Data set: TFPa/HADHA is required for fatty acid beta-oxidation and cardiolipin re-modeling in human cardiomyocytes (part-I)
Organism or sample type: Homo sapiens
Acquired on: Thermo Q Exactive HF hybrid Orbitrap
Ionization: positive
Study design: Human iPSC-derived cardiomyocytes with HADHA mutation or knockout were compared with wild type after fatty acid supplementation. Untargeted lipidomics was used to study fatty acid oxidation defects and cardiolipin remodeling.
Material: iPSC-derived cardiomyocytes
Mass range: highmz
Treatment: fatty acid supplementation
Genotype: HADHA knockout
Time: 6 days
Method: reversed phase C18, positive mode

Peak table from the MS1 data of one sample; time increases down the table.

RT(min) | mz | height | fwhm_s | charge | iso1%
8.98 | 1595.879 | 7.7e4 | 7 | - | -
8.98 | 1579.394 | 5.9e4 | 3 | - | -
8.98 | 1637.865 | 5.7e4 | 6 | - | -
8.98 | 1591.881 | 5.6e4 | 3 | - | -
8.98 | 1585.381 | 5.5e4 | 4 | 1 | 84
8.98 | 1645.346 | 5.2e4 | 4 | 2 | 141
8.98 | 1635.353 | 4.8e4 | 3 | 2 | 252
8.98 | 1695.819 | 4.8e4 | 5 | - | -
8.98 | 1675.329 | 4.6e4 | 4 | 1 | 82
8.98 | 1706.821 | 4.0e4 | 6 | - | -
8.98 | 1717.320 | 3.9e4 | 4 | - | -
8.98 | 1704.309 | 3.8e4 | 5 | 2 | 125
8.98 | 1507.954 | 3.7e5 | 4 | 1 | 36
8.98 | 1600.904 | 2.9e5 | 6 | 1 | 94
8.98 | 1528.934 | 2.1e5 | 4 | 2 | 160
8.98 | 1557.912 | 1.2e5 | 5 | 2 | 145
8.98 | 1657.855 | 1.1e5 | 8 | 1 | 150
8.98 | 1526.425 | 1.0e5 | 5 | 1 | 73
8.98 | 1428.988 | 8.4e4 | 4 | - | -
8.98 | 1572.425 | 8.2e4 | 4 | - | -
8.98 | 1661.867 | 7.8e4 | 5 | - | -
8.98 | 1411.962 | 7.1e4 | 5 | - | -
8.98 | 1684.872 | 6.7e4 | 5 | - | -
8.98 | 1534.409 | 6.6e4 | 3 | 1 | 66
8.98 | 1605.873 | 6.2e4 | 8 | 1 | 72
8.98 | 1566.399 | 6.0e4 | 2 | - | -
8.98 | 1715.814 | 5.8e4 | 7 | - | -
8.98 | 1655.837 | 5.8e4 | 3 | - | -
8.98 | 1537.417 | 5.2e4 | 1 | 2 | 125
8.98 | 1749.757 | 5.0e4 | 7 | - | -
8.98 | 1701.841 | 4.9e4 | 5 | - | -
8.98 | 1702.824 | 4.8e4 | 4 | - | -
8.98 | 1613.373 | 4.5e4 | 4 | 1 | 103
8.98 | 1673.823 | 4.5e4 | 6 | 1 | 126
8.98 | 1631.379 | 4.4e4 | 5 | - | -
8.98 | 1619.377 | 4.3e4 | 3 | 1 | 78
8.98 | 1651.835 | 4.3e4 | 6 | - | -
8.98 | 1660.354 | 4.3e4 | 1 | - | -
8.98 | 1650.852 | 4.1e4 | 3 | - | -
8.98 | 1548.407 | 4.1e4 | 5 | - | -
8.98 | 1583.383 | 3.8e4 | 4 | - | -
8.98 | 1520.462 | 1.7e5 | 4 | - | -
8.98 | 1535.925 | 1.1e5 | 6 | 1 | 74
8.98 | 1593.448 | 8.0e4 | 3 | - | -
8.98 | 1630.877 | 7.1e4 | 5 | - | -
8.98 | 1719.815 | 6.2e4 | 6 | 1 | 71
8.98 | 1597.392 | 5.0e4 | 4 | 2 | 119
8.98 | 1671.832 | 4.3e4 | 2 | - | -
8.98 | 1689.339 | 4.0e4 | 5 | - | -
8.98 | 1672.333 | 3.9e4 | 5 | - | -
8.98 | 1668.353 | 3.8e4 | 3 | - | -
9.00 | 1530.945 | 1.8e5 | 5 | 2 | 98
9.00 | 1629.882 | 6.0e4 | 4 | 2 | 104
9.00 | 1590.435 | 6.0e4 | 3 | - | -
9.00 | 1527.933 | 5.5e4 | 4 | 2 | 97
9.00 | 1567.405 | 3.9e4 | 6 | - | -
9.00 | 1599.901 | 2.4e5 | 5 | - | -
9.00 | 1659.863 | 1.5e5 | 6 | 1 | 75
9.00 | 1542.444 | 1.2e5 | 4 | 1 | 72
9.00 | 1591.445 | 1.1e5 | 3 | 1 | 78
9.00 | 1716.816 | 9.2e4 | 6 | 1 | 92
9.00 | 1589.893 | 8.0e4 | 3 | - | -
9.00 | 1572.922 | 7.0e4 | 3 | - | -
9.00 | 1619.882 | 4.8e4 | 3 | - | -
9.00 | 1773.772 | 4.8e4 | 4 | 1 | 92
9.00 | 1664.857 | 4.5e4 | 1 | 1 | 73
9.00 | 1608.866 | 4.5e4 | 4 | - | -
9.00 | 1685.869 | 4.4e4 | 3 | 1 | 83
9.00 | 1658.357 | 4.3e4 | 6 | 1 | 162
9.00 | 1639.904 | 4.3e4 | 3 | 1 | 82
9.00 | 1677.332 | 4.2e4 | 4 | - | -
9.00 | 1735.791 | 3.9e4 | 4 | - | -
9.00 | 1742.833 | 3.9e4 | 11 | - | -
9.01 | 1594.446 | 5.7e4 | 3 | - | -
9.01 | 1662.868 | 5.5e4 | 5 | - | -
9.01 | 1538.927 | 4.8e4 | 5 | 2 | 105
9.01 | 1710.801 | 4.2e4 | 4 | - | -
9.01 | 1677.823 | 4.1e4 | 3 | 1 | 82
9.01 | 1521.472 | 8.0e4 | 3 | - | -
9.01 | 1600.400 | 7.5e4 | 5 | - | -
9.01 | 1457.014 | 4.9e4 | 6 | - | -
9.01 | 1777.777 | 4.5e4 | 8 | - | -
9.01 | 1567.886 | 3.9e4 | 2 | - | -
9.01 | 1595.428 | 3.8e4 | 4 | - | -
9.01 | 1540.432 | 3.7e4 | 3 | 2 | 113
9.01 | 1560.926 | 3.7e4 | 2 | - | -
9.01 | 1598.887 | 4.6e4 | 7 | - | -
9.01 | 1751.761 | 4.6e4 | 1 | - | -
9.01 | 1590.883 | 4.3e4 | 2 | - | -
9.03 | 1459.965 | 1.2e5 | 6 | 1 | 87
9.03 | 1456.012 | 1.1e5 | 5 | - | -
9.04 | 1437.981 | 1.3e5 | 5 | 1 | 85
9.04 | 1544.957 | 8.9e4 | 12 | - | -
9.08 | 1396.936 | 4.0e4 | 8 | - | -
9.12 | 1626.925 | 8.5e4 | 5 | 1 | 82
9.12 | 1505.023 | 5.8e4 | 9 | - | -
9.12 | 1625.925 | 5.2e4 | 4 | - | -
9.12 | 1545.979 | 2.0e5 | 7 | 1 | 78
9.12 | 1443.925 | 1.4e5 | 5 | 1 | 92
9.12 | 1465.912 | 1.3e5 | 6 | 1 | 81
